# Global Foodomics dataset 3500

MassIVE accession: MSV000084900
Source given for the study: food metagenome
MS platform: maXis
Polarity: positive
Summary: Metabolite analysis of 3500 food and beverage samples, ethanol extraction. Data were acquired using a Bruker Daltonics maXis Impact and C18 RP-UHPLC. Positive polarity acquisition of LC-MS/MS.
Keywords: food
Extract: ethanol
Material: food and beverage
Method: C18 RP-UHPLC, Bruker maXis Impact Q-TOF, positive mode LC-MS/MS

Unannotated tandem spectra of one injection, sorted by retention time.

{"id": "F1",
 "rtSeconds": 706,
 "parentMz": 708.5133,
 "data": {"439.2034": 10, "495.2667": 58, "496.2691": 17, "551.3297": 90, "552.3330": 35, "607.3918": 100, "608.3966": 43, "609.3981": 9, "663.4538": 84, "664.4603": 42}}

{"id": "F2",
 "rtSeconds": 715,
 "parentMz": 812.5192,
 "data": {"120.9650": 24, "164.0081": 53, "649.5200": 27, "650.5222": 15, "671.5022": 100, "672.5037": 42, "769.4770": 56, "770.4866": 26, "809.4899": 47, "812.5221": 85}}

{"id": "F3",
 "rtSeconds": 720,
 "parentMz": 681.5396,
 "data": {"615.4976": 3, "616.5150": 2, "681.5433": 100}}

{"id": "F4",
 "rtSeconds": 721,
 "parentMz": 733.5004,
 "data": {"184.0719": 5, "665.5112": 100, "666.5127": 32, "667.5280": 12, "668.5266": 4, "731.5092": 5}}

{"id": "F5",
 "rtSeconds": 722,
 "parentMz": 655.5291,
 "data": {"589.4843": 6, "590.4873": 4, "655.5278": 100}}

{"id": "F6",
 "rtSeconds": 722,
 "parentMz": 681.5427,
 "data": {"615.4998": 23, "616.5014": 5, "681.5433": 100}}

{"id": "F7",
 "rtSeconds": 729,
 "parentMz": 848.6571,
 "data": {"184.0732": 4, "669.4861": 2, "670.4882": 2, "793.4886": 2, "848.6620": 100}}

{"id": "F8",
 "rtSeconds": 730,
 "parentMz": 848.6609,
 "data": {"669.4788": 2, "845.5531": 3, "848.6609": 100}}

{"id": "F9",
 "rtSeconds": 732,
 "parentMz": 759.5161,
 "data": {"184.0726": 7, "407.2508": 3, "623.5053": 26, "624.5086": 4, "691.5284": 100, "692.5328": 35, "693.5247": 11, "757.4890": 3, "757.6104": 5}}

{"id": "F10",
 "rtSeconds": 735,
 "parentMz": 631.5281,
 "data": {"115.9629": 5, "631.5260": 100}}

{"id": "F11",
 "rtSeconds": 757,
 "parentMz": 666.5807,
 "data": {"666.5801": 100}}

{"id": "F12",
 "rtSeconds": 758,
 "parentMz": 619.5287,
 "data": {"477.9935": 8, "540.0068": 34, "617.4365": 6, "617.5151": 6, "619.5294": 100}}

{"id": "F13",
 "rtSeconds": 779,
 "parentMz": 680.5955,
 "data": {"184.0736": 1, "414.3770": 1, "680.5970": 100}}

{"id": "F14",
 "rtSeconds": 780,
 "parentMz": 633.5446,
 "data": {"633.4385": 3, "633.5458": 100}}

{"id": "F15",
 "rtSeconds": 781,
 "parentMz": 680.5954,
 "data": {"184.0618": 1, "680.5955": 100}}

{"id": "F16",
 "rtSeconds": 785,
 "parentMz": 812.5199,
 "data": {"164.0087": 66, "184.0724": 56, "631.4709": 41, "649.5206": 36, "671.5016": 100, "672.5046": 51, "769.4749": 63, "770.4831": 36, "809.4896": 51, "812.5220": 100}}
